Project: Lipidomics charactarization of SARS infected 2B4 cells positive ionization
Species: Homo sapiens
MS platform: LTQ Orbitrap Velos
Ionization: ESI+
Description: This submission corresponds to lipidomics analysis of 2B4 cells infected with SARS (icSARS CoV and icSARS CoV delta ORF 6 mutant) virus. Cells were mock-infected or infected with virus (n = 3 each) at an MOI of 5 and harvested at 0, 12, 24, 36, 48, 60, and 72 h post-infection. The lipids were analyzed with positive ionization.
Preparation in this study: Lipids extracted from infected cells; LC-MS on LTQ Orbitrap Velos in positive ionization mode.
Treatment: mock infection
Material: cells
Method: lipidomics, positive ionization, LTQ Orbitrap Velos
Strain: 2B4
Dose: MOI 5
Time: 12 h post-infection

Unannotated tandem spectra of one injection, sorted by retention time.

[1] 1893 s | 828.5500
<mz_values>184.002 221.926 508.326 627.535 628.544 629.549 643.581 726.507 809.639 810.602</mz_values>
<intensity_values>748 20 28 53 109 999 188 25 35 237</intensity_values>

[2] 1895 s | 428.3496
<mz_values>243.065 270.264 288.248 298.009 299.074 318.854 341.073 355.011 411.310</mz_values>
<intensity_values>114 21 100 35 695 31 44 999 155</intensity_values>

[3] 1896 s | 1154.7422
<mz_values>563.199 579.228 635.278 675.413 691.331 731.447 745.258 747.440 801.258 801.950 803.517 857.312 857.931 859.640 895.513 912.821 913.469 951.548 968.851 969.540 1007.571 1063.741</mz_values>
<intensity_values>29 78 76 32 110 56 865 122 999 38 62 803 44 65 56 47 305 100 30 109 55 25</intensity_values>

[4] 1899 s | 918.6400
<mz_values>399.149 455.283 511.305 565.196 567.415 620.149 621.263 622.542 623.479 676.663 677.364 733.336 900.589</mz_values>
<intensity_values>75 96 229 840 29 50 999 23 49 126 544 151 28</intensity_values>

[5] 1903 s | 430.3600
<mz_values>171.111 177.113 208.911 243.196 244.105 245.159 280.184 289.319 298.315 299.228 300.154 301.141 310.245 311.262 312.236 317.214 318.857 319.985 320.880 327.376 328.211 340.971 341.990 342.985 354.199 356.339 357.193 373.434 374.241 375.285 385.401 394.335 402.391 411.416 412.357 413.254</mz_values>
<intensity_values>35 28 56 23 105 60 29 42 126 157 481 539 21 768 25 22 255 38 447 21 56 62 189 67 37 569 999 32 106 38 23 41 26 56 543 399</intensity_values>

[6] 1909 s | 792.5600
<mz_values>184.003 605.565 606.605 607.577 651.536 774.547</mz_values>
<intensity_values>44 136 178 999 29 41</intensity_values>

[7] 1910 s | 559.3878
<mz_values>221.090 241.045 297.115 347.135 353.189 403.212 447.243 459.265 503.280 503.930 541.334</mz_values>
<intensity_values>31 24 53 34 33 180 52 211 999 43 22</intensity_values>

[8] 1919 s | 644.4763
<mz_values>132.064 184.119 191.115 267.295 285.135 287.345 311.215 341.260 342.334 356.371 359.331 360.253 371.167 385.267 397.310 427.311 439.334 461.139 476.342 481.359 483.444 557.308 570.523 582.590 585.475 587.415 588.371 589.267 598.407 608.420 609.413 614.651 625.806 626.482 627.441 628.251</mz_values>
<intensity_values>196 62 57 63 110 71 60 266 89 64 203 78 140 57 81 66 88 60 55 113 67 90 92 158 56 75 539 281 123 76 449 147 282 810 999 65</intensity_values>

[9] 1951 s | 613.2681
<mz_values>239.172 339.972 594.964 596.181</mz_values>
<intensity_values>411 160 28 999</intensity_values>

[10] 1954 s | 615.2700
<mz_values>239.167 240.177 241.194 327.255 339.939 341.102 341.968 558.464 559.380 596.612 597.561 598.241</mz_values>
<intensity_values>279 96 106 22 43 66 98 20 30 34 195 999</intensity_values>

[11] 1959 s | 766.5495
<mz_values>184.012 184.793 364.310 375.315 377.211 390.293 403.259 406.244 526.466 581.608 583.381 607.549 624.816 625.523 636.536 661.463 668.562 679.527 705.567 706.498 707.485 710.492 730.615 748.534 749.553 766.545</mz_values>
<intensity_values>999 34 46 30 71 21 184 48 25 40 22 26 20 476 20 35 57 49 23 81 28 21 20 292 225 109</intensity_values>

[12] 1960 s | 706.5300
<mz_values>183.994 184.972 185.975 339.950 349.304 496.043 523.930 538.112 552.130 566.085 580.206 594.267 608.224 622.208 636.258 650.363 688.389</mz_values>
<intensity_values>999 238 103 102 68 26 27 25 30 38 32 35 28 25 22 48 22</intensity_values>

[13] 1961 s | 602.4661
<mz_values>265.200 313.262 314.206 319.279 342.355 345.326 476.300 515.327 528.509 546.338 547.309 555.310 556.479 567.391 570.477 584.468 585.375 593.448 602.471</mz_values>
<intensity_values>43 42 50 24 23 21 36 37 21 122 26 20 21 21 999 135 92 81 150</intensity_values>

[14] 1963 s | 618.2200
<mz_values>177.111 240.263 241.230 277.314 279.256 280.179 291.229 308.167 327.359 333.260 335.294 339.288 341.269 342.210 343.118 395.390 408.347 505.346 506.167 529.186 543.690 558.453 559.495 560.742 561.406 562.456 573.431 574.539 575.571 581.337 582.567 583.425 599.563 600.534 601.449 609.263</mz_values>
<intensity_values>50 56 67 48 101 231 50 85 47 68 74 122 999 296 46 50 53 55 58 113 121 94 53 99 151 796 50 91 51 59 268 107 393 703 467 123</intensity_values>

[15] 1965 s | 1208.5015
<mz_values>288.355 298.330 511.553 563.370 619.220 675.335 690.489 693.471 727.402 783.646 837.391 839.741 840.469 887.511 893.353 895.919 898.703 934.843 947.802 949.357 986.679 1005.672 1023.347 1104.444 1117.838 1132.799 1133.853 1148.766 1152.751 1163.963 1164.917 1171.648 1173.555 1189.657 1190.754 1192.018</mz_values>
<intensity_values>183 139 139 145 307 196 151 186 437 473 401 192 228 214 999 139 173 186 180 938 222 735 150 148 218 185 349 139 297 201 201 265 161 258 601 150</intensity_values>

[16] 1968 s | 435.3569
<mz_values>98.990 113.152 119.083 169.067 184.110 201.206 211.033 219.204 229.138 233.181 239.172 247.240 267.136 298.281 299.335 305.213 314.291 315.331 321.077 323.105 324.090 325.056 337.333 351.320 361.263 365.240 377.384 378.305 379.206 380.154 389.374 393.300 399.407 407.340 417.342 418.333</mz_values>
<intensity_values>165 51 162 39 25 38 86 61 48 34 35 27 72 61 43 26 207 57 49 748 28 29 40 31 54 67 37 30 999 56 30 94 53 124 440 79</intensity_values>

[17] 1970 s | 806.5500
<mz_values>184.010 185.021 186.029 535.522 537.334 605.578 606.563 607.579 621.525 650.475 661.552 665.548 787.943 788.635 789.586</mz_values>
<intensity_values>999 167 54 22 34 85 129 529 100 26 24 33 34 127 22</intensity_values>

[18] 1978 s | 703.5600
<mz_values>184.032 185.037 186.046 685.578</mz_values>
<intensity_values>999 310 113 174</intensity_values>

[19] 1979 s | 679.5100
<mz_values>184.026 185.014 473.262 567.327 623.369 624.001 661.456</mz_values>
<intensity_values>626 106 23 133 999 47 43</intensity_values>

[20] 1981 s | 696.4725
<mz_values>184.003 262.204 272.180 476.293 504.466 516.457 517.058 518.484 534.492 584.428 639.394 640.393 678.544 679.467</mz_values>
<intensity_values>22 61 23 25 53 999 44 120 423 47 59 544 41 181</intensity_values>

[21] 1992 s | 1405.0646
<mz_values>701.580 702.638 704.553 715.540 718.652 884.631 887.583</mz_values>
<intensity_values>546 26 664 28 79 32 999</intensity_values>

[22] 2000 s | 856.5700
<mz_values>184.013 185.014 186.077 657.540 671.654 769.573 838.599 839.618</mz_values>
<intensity_values>999 199 47 110 42 57 60 24</intensity_values>

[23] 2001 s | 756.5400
<mz_values>184.015 185.009 186.001 255.175 615.512 697.482</mz_values>
<intensity_values>999 255 110 76 32 34</intensity_values>

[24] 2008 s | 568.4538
<mz_values>281.129 297.120 298.269 299.231 316.354 341.269 358.260 511.284 512.263 533.471 550.400 551.404</mz_values>
<intensity_values>34 72 999 53 34 22 26 20 146 21 112 37</intensity_values>

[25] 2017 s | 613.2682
<mz_values>239.167 339.955 557.428 595.033 596.177</mz_values>
<intensity_values>411 149 39 45 999</intensity_values>

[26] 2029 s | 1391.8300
<mz_values>476.314 661.658 662.660 692.531 704.702 714.541 730.548 732.520 744.818 752.602 753.334 874.509 879.579 1010.801 1042.574 1245.686 1391.826</mz_values>
<intensity_values>64 64 203 183 41 47 251 92 297 113 46 138 81 98 82 119 999</intensity_values>

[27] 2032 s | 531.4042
<mz_values>111.095 125.079 167.124 185.126 273.135 273.786 291.166 345.205 390.288 475.308 513.373</mz_values>
<intensity_values>81 22 40 35 404 23 317 999 31 95 622</intensity_values>

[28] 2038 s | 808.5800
<mz_values>183.979 184.970 482.316 537.348 606.466 621.433 623.496 648.440 649.412 650.413 654.635 666.498 667.576 677.463 678.515 721.446 749.620 762.622 790.577 791.641</mz_values>
<intensity_values>851 35 311 73 23 90 47 39 184 319 23 75 64 39 63 28 22 42 999 46</intensity_values>

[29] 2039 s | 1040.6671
<mz_values>518.459 536.561 554.500 698.646 860.662 878.684 1022.659 1023.684</mz_values>
<intensity_values>50 210 68 45 155 69 999 39</intensity_values>

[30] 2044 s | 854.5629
<mz_values>184.005 184.856 526.403 544.480 568.328 654.701 655.569 656.179 669.578 670.544 793.688 794.514 795.524 818.664 835.580 836.611 837.538</mz_values>
<intensity_values>999 41 24 22 28 24 678 27 70 40 20 181 124 26 44 210 55</intensity_values>
